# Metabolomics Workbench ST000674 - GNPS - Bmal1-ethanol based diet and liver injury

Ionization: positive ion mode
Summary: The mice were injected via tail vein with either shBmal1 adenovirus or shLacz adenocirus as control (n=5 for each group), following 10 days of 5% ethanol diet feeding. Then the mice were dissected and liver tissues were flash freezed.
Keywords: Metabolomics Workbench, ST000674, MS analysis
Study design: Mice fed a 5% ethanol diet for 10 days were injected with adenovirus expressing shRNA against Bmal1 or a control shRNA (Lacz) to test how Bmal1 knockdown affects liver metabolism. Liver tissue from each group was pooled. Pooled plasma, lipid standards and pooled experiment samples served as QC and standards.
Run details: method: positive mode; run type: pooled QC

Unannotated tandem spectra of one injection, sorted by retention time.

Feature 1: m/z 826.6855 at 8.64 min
184.0731: 0.16
598.4895: 0.02
654.6140: 0.05
778.6094: 0.07
808.6962: 0.02
815.6962: 0.34
826.6774: 1.00

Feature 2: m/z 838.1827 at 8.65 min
654.6141: 0.58
655.6208: 0.19
778.6088: 1.00
779.6127: 0.46
838.1776: 0.31

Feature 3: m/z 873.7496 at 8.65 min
184.0729: 0.16
786.5983: 0.09
815.6980: 1.00
838.6918: 0.10

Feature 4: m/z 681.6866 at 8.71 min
250.2499: 0.11
264.2682: 0.17
293.2108: 0.05
294.2165: 0.05
369.3536: 0.37
370.3555: 0.17
371.3601: 0.14
385.3499: 0.05
552.3340: 0.09
600.6113: 0.05
608.3971: 0.13
618.6174: 1.00
636.6296: 0.42
646.5911: 0.08
664.4574: 0.50

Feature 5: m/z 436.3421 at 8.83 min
57.0735: 0.04
149.0239: 1.00
167.0298: 0.07
391.2843: 0.48
419.3128: 0.04
436.3390: 0.86

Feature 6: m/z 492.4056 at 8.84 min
101.1105: 0.05
102.1286: 1.00
251.0468: 0.14
307.1035: 0.16
363.1659: 0.28
411.0993: 0.06
419.2319: 0.12
475.2945: 0.21
492.4106: 0.30

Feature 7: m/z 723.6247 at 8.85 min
59.0640: 0.10
74.0974: 0.18
264.2715: 0.21
282.2817: 0.05
301.2025: 0.05
369.3510: 0.05
370.3505: 0.09
495.2592: 0.05
608.5648: 0.14
614.6188: 0.05
632.6320: 0.85
650.6381: 0.34
663.4346: 0.08
663.4642: 0.05
663.5405: 0.07
664.4607: 0.05
706.5018: 0.13
723.6190: 1.00

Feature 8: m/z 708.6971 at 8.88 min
59.0634: 0.16
263.2368: 0.01
264.2685: 0.01
369.3493: 0.01
409.3304: 0.06
411.3467: 0.14
435.3475: 0.13
437.3663: 0.02
463.3774: 0.02
491.4092: 0.02
519.4387: 0.02
521.4550: 0.01
547.4715: 0.02
575.5015: 0.12
603.5317: 0.03
632.6322: 0.05
650.6429: 0.01
708.6938: 1.00

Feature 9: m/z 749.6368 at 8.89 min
264.2685: 0.22
432.3486: 0.07
433.3528: 0.10
614.6196: 0.13
632.6306: 1.00
650.6428: 0.28

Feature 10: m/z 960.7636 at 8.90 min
337.2754: 0.03
597.4867: 0.03
599.5018: 0.23
621.4882: 0.07
623.5018: 0.12
625.5204: 0.07
645.4874: 0.03
925.7256: 0.56
960.7650: 1.00

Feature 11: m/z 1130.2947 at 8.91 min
267.0022: 0.02
281.0508: 0.02
297.0823: 0.02
341.0156: 0.02
355.0711: 0.10
371.1011: 0.16
429.0887: 0.07
445.1205: 0.11
447.0941: 0.01
503.1009: 0.01
519.1404: 0.03
1130.2947: 1.00

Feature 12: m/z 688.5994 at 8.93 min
89.0621: 0.02
133.0890: 0.03
177.1123: 0.02
309.1789: 0.02
319.2210: 0.02
369.3505: 0.08
370.3523: 0.06
370.3758: 0.02
371.3499: 0.05
371.3706: 0.02
432.3350: 0.03
459.2755: 0.02
503.3058: 0.23
670.6436: 0.02
671.5239: 0.03
671.5500: 0.03
671.5723: 0.03
688.5918: 1.00

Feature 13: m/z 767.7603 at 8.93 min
88.1135: 0.45
118.1235: 0.91
184.0731: 0.25
370.3493: 0.07
370.3649: 0.05
535.4596: 0.06
550.4960: 0.06
582.5331: 0.08
582.5569: 0.04
626.5267: 0.17
632.6487: 0.21
685.5338: 0.20
685.5564: 0.12
709.3827: 0.09
709.5507: 0.36
709.5750: 0.05
767.7524: 1.00

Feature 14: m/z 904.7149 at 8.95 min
184.0725: 0.08
293.2106: 0.04
577.5167: 0.13
605.4763: 0.16
631.4904: 0.23
817.7033: 0.01
869.7177: 0.02
887.5784: 0.01
887.7285: 0.05
904.7271: 1.00

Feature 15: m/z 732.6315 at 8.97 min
88.1126: 0.05
184.0737: 0.23
369.3507: 1.00
547.3334: 0.09
549.4696: 0.05
669.5552: 0.12
714.6207: 0.09
730.2651: 0.05

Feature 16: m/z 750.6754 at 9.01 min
88.1137: 0.32
709.3762: 0.04
715.5952: 0.01
750.6765: 1.00

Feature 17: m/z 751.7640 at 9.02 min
88.1140: 0.51
89.1153: 0.03
634.6544: 0.03
646.6505: 0.17
652.6653: 0.06
664.6556: 0.07
751.7587: 1.00

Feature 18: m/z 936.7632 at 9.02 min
309.2207: 0.05
573.4865: 0.03
575.5024: 0.76
599.5021: 0.14
601.5175: 0.12
619.4716: 0.04
621.4877: 0.10
645.4823: 0.06
878.6972: 0.03
901.7274: 0.80
936.7567: 1.00

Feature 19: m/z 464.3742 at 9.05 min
74.0990: 1.00
88.1180: 0.05
149.0237: 0.04
162.9456: 0.13
425.3394: 0.07
431.1020: 0.08
434.3322: 0.43
464.3801: 0.89

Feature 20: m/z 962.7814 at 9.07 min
309.2207: 0.04
339.2914: 0.03
599.5012: 0.08
601.5180: 0.64
623.4994: 0.05
625.5164: 0.25
645.4881: 0.07
647.4998: 0.04
927.7416: 0.77
962.7739: 1.00

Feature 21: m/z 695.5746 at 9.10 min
147.1169: 0.03
161.1321: 0.03
327.2313: 0.07
369.3521: 0.67
580.5356: 0.26
695.5762: 1.00

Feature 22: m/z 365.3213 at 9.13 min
59.0637: 0.04
81.0749: 0.03
157.0980: 0.11
173.1303: 0.08
183.1121: 0.02
197.1246: 0.09
213.1709: 0.04
365.3196: 1.00

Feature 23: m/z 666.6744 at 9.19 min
367.3357: 0.04
368.3394: 0.10
369.3499: 0.48
370.3545: 1.00
371.3586: 0.62
648.6614: 0.50
649.5822: 0.37

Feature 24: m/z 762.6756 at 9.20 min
74.0977: 0.06
184.0720: 0.33
463.3745: 0.04
465.3915: 0.20
491.4088: 0.13
519.4390: 0.12
545.4551: 0.09
573.4808: 0.08
680.6216: 1.00
702.6034: 0.06

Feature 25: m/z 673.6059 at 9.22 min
147.1168: 0.05
161.1320: 0.07
219.2164: 0.05
288.2786: 0.06
303.2378: 0.09
304.2343: 0.06
305.2443: 0.06
358.3409: 0.24
367.3426: 0.06
368.3376: 0.05
369.3513: 0.72
370.3549: 0.75
371.3600: 0.55
638.6166: 1.00
655.5565: 0.04

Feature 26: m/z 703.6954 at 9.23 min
184.0736: 0.15
461.3669: 0.01
509.4505: 0.01
640.6232: 0.01
703.6937: 1.00

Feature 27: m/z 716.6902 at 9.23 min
59.0640: 0.29
716.6946: 1.00

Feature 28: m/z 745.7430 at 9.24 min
88.0775: 0.02
88.1133: 0.58
184.0721: 0.04
604.5555: 0.03
687.5660: 0.12
745.7429: 1.00

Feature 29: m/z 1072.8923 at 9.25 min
279.2313: 0.04
367.3370: 0.42
369.3511: 1.00
391.2872: 0.16
647.5757: 0.53
682.6146: 0.17
1072.8805: 0.36

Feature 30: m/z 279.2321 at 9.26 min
98.9766: 1.00
149.0238: 0.38
158.9963: 0.55
159.0327: 0.73
201.0462: 0.21
205.0863: 0.04
219.0545: 0.18
219.0919: 0.18
279.2306: 0.32

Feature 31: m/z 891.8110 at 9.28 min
261.2214: 0.07
573.4869: 0.08
574.4919: 0.15
577.5182: 0.12
578.5223: 0.22
599.5029: 0.11
600.5065: 0.24
838.7363: 0.12
856.7450: 1.00

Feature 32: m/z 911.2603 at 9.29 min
283.0471: 0.01
342.0219: 0.01
343.0159: 0.02
355.0721: 0.02
356.0706: 0.02
357.0717: 0.02
359.0691: 0.01
429.0868: 0.02
430.0784: 0.02
431.0889: 0.04
432.0893: 0.04
433.0861: 0.03
577.5116: 0.01
578.5281: 0.01
600.5154: 0.01
611.4553: 0.01
613.4815: 0.01
911.2495: 1.00

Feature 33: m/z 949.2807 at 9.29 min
59.0630: 0.05
853.7241: 0.01
931.7747: 0.01
932.7726: 0.01
949.2828: 1.00

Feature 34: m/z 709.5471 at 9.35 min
305.2482: 0.04
341.2090: 0.06
367.3364: 0.14
368.3388: 0.18
369.3517: 0.75
370.3540: 1.00
674.5934: 0.77
709.5508: 0.67

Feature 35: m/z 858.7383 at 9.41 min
88.1134: 0.07
184.0729: 0.06
547.4709: 1.00
549.4866: 0.29
573.4871: 0.05
575.5039: 0.22
599.5020: 0.07
601.5177: 0.08
763.5009: 0.06
793.5524: 0.07
841.6895: 0.24

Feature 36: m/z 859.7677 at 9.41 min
88.1129: 0.08
184.0715: 0.09
547.4699: 0.45
548.4711: 1.00
549.4879: 0.14
550.4919: 0.29
574.4915: 0.05
575.5004: 0.09
576.5056: 0.23
602.5189: 0.07
613.4767: 0.05
614.4834: 0.07
758.5721: 0.25
764.5079: 0.06
772.5899: 0.05
786.6112: 0.05
824.6660: 0.04
842.6925: 0.41

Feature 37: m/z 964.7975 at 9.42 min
309.2210: 0.05
601.5180: 0.04
603.5346: 0.48
625.5181: 0.04
627.5327: 0.06
645.4828: 0.05
647.5071: 0.07
929.7546: 0.66
947.7682: 0.03
964.7884: 1.00

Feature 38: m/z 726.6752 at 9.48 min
88.1140: 0.11
327.3022: 0.01
439.3777: 0.01
442.4180: 0.01
453.3931: 0.05
467.4058: 0.09
481.4252: 0.09
495.4316: 0.02
495.4513: 0.01
509.4544: 0.12
523.4733: 0.03
523.4958: 0.01
537.4842: 0.03
543.5085: 0.01
667.4932: 0.04
691.6360: 0.01
724.3159: 0.01
726.6700: 1.00

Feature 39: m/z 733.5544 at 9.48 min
59.0650: 0.01
89.0653: 0.01
133.0861: 0.01
184.0751: 0.08
367.3210: 0.01
369.3604: 0.05
547.3271: 0.01
547.3414: 0.02
548.3297: 0.07
698.5834: 0.01
716.6102: 0.03
733.5584: 1.00

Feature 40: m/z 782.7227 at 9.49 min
88.1133: 0.23
184.0729: 1.00
551.5021: 0.09
599.4988: 0.11
723.4995: 0.12
747.6249: 0.06
782.7201: 0.88

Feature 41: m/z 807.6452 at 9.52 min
59.0634: 0.05
60.0664: 0.01
60.0849: 0.01
184.0744: 0.08
185.0761: 0.01
577.5211: 0.02
578.5259: 0.05
601.4976: 0.01
602.5220: 0.01
624.5093: 0.02
624.5722: 0.03
624.6139: 0.01
720.5850: 0.02
748.4658: 0.01
748.5157: 0.02
748.5539: 0.01
790.6630: 0.02
807.6447: 1.00

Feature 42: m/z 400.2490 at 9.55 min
88.1132: 1.00

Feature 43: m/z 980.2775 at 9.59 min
147.0666: 0.01
207.0340: 0.01
221.0834: 0.03
281.0507: 0.08
291.2307: 0.01
295.1016: 0.01
326.9644: 0.01
341.0173: 0.04
355.0707: 0.07
369.1287: 0.01
400.9838: 0.01
415.0371: 0.02
429.0883: 0.12
503.1068: 0.10
655.4894: 0.01
963.2379: 0.03
963.7258: 0.09
980.2764: 1.00

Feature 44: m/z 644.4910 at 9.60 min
89.0618: 0.02
133.0868: 0.05
177.1121: 0.01
221.1409: 0.01
265.1632: 0.01
265.1749: 0.01
371.2231: 0.01
459.2704: 0.20
627.4541: 0.02
627.4806: 0.01
644.4911: 1.00

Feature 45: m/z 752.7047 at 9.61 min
88.1141: 0.18
453.3917: 1.00
465.3952: 0.13
467.4101: 0.37
479.4091: 0.79
481.4237: 0.28
493.4233: 0.73
495.4432: 0.04
507.4396: 0.53
509.4574: 0.15
521.4592: 0.20
535.4713: 0.53
537.4855: 0.06
549.4861: 0.25
563.5003: 0.79
577.5171: 0.40
591.5308: 0.05

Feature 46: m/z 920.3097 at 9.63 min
221.0846: 0.12
281.0536: 0.14
369.1198: 0.31
599.5079: 0.20
601.5172: 0.24
603.5083: 0.10
603.5354: 1.00
606.5463: 0.18
619.5227: 0.14
620.5333: 0.12
774.6407: 0.09
860.6409: 0.10
884.7776: 0.78
884.8437: 0.11
885.7410: 0.16
885.7812: 0.51
903.7976: 0.20
920.3000: 0.83

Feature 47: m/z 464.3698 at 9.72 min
74.0992: 0.95
327.0326: 0.10
343.0085: 0.27
447.1523: 0.12
464.3758: 1.00

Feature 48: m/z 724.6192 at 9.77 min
59.0642: 0.04
367.3385: 0.25
369.3514: 1.00
647.5784: 0.26

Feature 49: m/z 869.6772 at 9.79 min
261.2221: 0.07
548.4741: 0.05
570.4598: 0.10
571.4708: 0.35
572.4763: 0.61
573.4869: 0.55
574.4902: 1.00
575.5047: 0.07
576.5060: 0.12
595.4711: 0.14
596.4758: 0.28
597.4869: 0.25
598.4902: 0.56
599.5046: 0.09
600.5052: 0.21
602.5231: 0.05
834.7055: 0.12
852.7142: 0.89

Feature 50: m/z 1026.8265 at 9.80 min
88.1125: 0.04
325.2101: 0.02
391.3300: 0.03
427.3549: 0.02
429.3717: 0.51
430.3785: 0.08
445.3655: 0.19
446.3702: 0.07
446.3889: 0.03
662.4872: 0.04
1026.8290: 1.00

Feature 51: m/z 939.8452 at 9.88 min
88.1132: 1.00
89.1173: 0.11
549.4817: 0.10
550.4926: 0.11
577.5118: 0.08
602.5203: 0.10
603.5379: 0.13
604.5375: 0.36
618.4965: 0.11
625.5190: 0.23
626.5207: 0.47
627.5338: 0.32
628.5364: 0.53
630.5467: 0.10
640.4955: 0.08
852.6790: 0.09
873.7119: 0.10
922.7511: 0.43

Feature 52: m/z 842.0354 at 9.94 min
184.0648: 1.00

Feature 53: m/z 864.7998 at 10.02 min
88.1137: 0.34
549.4902: 0.02
577.5176: 0.19
605.5506: 0.04
864.7957: 1.00

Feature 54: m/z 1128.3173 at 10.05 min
207.0318: 0.01
221.0844: 0.03
266.9992: 0.01
281.0516: 0.04
295.1020: 0.02
341.0168: 0.02
355.0706: 0.11
369.1202: 0.01
400.9858: 0.01
415.0386: 0.01
429.0884: 0.12
503.1069: 0.04
577.1247: 0.01
651.1456: 0.01
1111.2744: 0.02
1111.3148: 0.01
1128.3147: 1.00

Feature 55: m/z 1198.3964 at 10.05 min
88.1140: 0.47
1198.3954: 1.00

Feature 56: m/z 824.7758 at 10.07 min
522.4562: 0.27
523.4628: 0.63
524.4709: 0.89
525.4720: 1.00
526.4794: 0.62
527.4827: 0.37
548.4761: 0.25
549.4819: 0.70
550.4826: 1.00
551.4863: 0.89
552.4983: 0.38
553.5001: 0.21
577.5045: 0.44
578.5149: 0.74
579.5177: 0.72
605.5417: 0.18
606.5428: 0.17
607.5465: 0.20

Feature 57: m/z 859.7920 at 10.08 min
559.4738: 0.20
560.4742: 0.39
561.4873: 0.51
562.4908: 1.00
563.5042: 0.25
564.5062: 0.47
573.4855: 0.10
574.4884: 0.24
576.5104: 0.12
585.4861: 0.11
586.4917: 0.25
588.5059: 0.12
599.5051: 0.30
600.5077: 0.67
601.5191: 0.23
602.5214: 0.53
824.7218: 0.08
842.7314: 0.62

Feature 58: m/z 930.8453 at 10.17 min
74.0983: 0.05
88.1137: 0.01
102.1286: 0.16
930.8437: 1.00

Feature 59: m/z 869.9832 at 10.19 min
88.1174: 0.29
184.0701: 0.25
599.5134: 0.45
782.5517: 0.26
782.5764: 1.00

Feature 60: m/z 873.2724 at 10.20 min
573.4883: 0.30
574.4910: 0.10
575.5025: 1.00
576.5074: 0.30
577.5184: 0.26
578.5228: 0.08
599.5031: 0.78
600.5075: 0.26
601.5189: 0.13
602.5209: 0.05
855.7427: 0.25
856.7460: 0.16

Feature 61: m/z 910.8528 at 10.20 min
264.2691: 0.13
563.5030: 0.27
575.5027: 0.08
577.5198: 0.17
587.5039: 0.09
589.5185: 0.90
591.5370: 0.08
599.5021: 0.09
601.5182: 0.19
611.5010: 0.40
612.6084: 0.17
613.5179: 0.22
623.5022: 0.14
625.5164: 0.24
637.5163: 0.22
651.5316: 0.14
892.8469: 1.00
893.7578: 0.52

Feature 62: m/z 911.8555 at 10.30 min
264.2690: 0.19
563.5055: 0.30
564.5118: 0.49
565.5213: 0.29
566.5230: 0.51
589.5123: 0.26
590.5160: 0.35
592.5384: 0.14
607.8511: 0.21
624.4986: 0.28
630.6217: 0.21
631.6201: 0.53
638.5327: 0.14
810.5953: 0.22
829.7174: 0.19
853.7192: 0.57
893.8538: 1.00
894.7658: 0.66

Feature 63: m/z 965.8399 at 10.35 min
59.0633: 0.14
880.7370: 1.00
883.7371: 0.04
921.7294: 0.06

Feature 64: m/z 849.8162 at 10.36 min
549.4882: 0.18
550.4913: 0.33
551.5040: 0.33
552.5069: 0.57
575.5038: 0.56
576.5068: 1.00
577.5190: 0.11
578.5220: 0.23
603.5334: 0.04
604.5385: 0.11
832.7467: 0.04

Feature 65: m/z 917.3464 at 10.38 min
611.8786: 0.13
612.8832: 1.00
613.8903: 0.69
614.8940: 0.08
917.3425: 0.98

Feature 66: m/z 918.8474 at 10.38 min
612.8853: 0.08
613.8909: 1.00
614.8954: 0.56
918.8459: 0.11

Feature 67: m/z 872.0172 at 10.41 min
184.0723: 0.15
250.2559: 0.07
252.2717: 0.12
259.2014: 0.06
551.4993: 0.09
572.5748: 1.00
574.4725: 0.07
574.5910: 0.50
575.4725: 0.05
576.5044: 0.24
589.5127: 0.10
598.6006: 0.12
600.6035: 0.10
784.5628: 0.37
784.5976: 0.22
854.7045: 0.06
854.8380: 0.14
854.8656: 0.11

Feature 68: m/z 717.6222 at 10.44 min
184.0743: 0.08
369.3524: 0.31
370.3552: 0.78
371.3583: 1.00
372.3614: 0.32
700.5977: 0.04
717.6245: 0.92

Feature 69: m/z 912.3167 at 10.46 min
287.2337: 0.03
591.5309: 0.19
603.5258: 0.03
606.8445: 0.03
607.8484: 0.20
608.8541: 0.26
609.8604: 0.21
610.8728: 0.18
611.8749: 0.07
612.8803: 0.07
613.5159: 0.08
613.8820: 0.03
625.5007: 0.02
625.5257: 0.03
632.6306: 0.03
894.8713: 0.16
895.7873: 0.05
912.3107: 1.00

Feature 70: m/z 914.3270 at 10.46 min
591.5350: 0.02
592.5357: 0.04
601.5209: 0.04
608.8524: 0.03
609.8659: 0.28
610.8718: 0.31
611.8777: 0.22
612.8835: 0.12
613.8912: 0.05
615.5275: 0.06
617.5452: 0.04
631.6154: 0.01
895.8567: 0.06
914.3259: 1.00

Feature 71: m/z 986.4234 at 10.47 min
88.1126: 0.16
102.1291: 0.06
103.1302: 0.02
116.1424: 0.05
986.4202: 1.00

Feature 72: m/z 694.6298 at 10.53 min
369.3547: 0.05
370.3565: 0.15
371.3606: 0.28
372.3626: 0.21
373.3646: 0.07
579.5346: 1.00
694.6305: 0.17

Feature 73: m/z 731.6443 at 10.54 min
59.0629: 0.31
184.0723: 1.00

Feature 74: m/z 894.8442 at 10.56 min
59.0652: 0.02
88.1134: 0.13
184.0703: 0.03
337.2759: 0.01
551.4891: 0.04
552.5060: 0.03
577.3889: 0.02
577.5330: 0.04
578.5288: 0.04
579.5379: 0.01
599.5024: 0.03
623.5020: 0.02
807.5583: 0.01
829.6655: 0.11
859.6891: 0.01
859.7083: 0.07
859.7325: 0.01
894.8394: 1.00
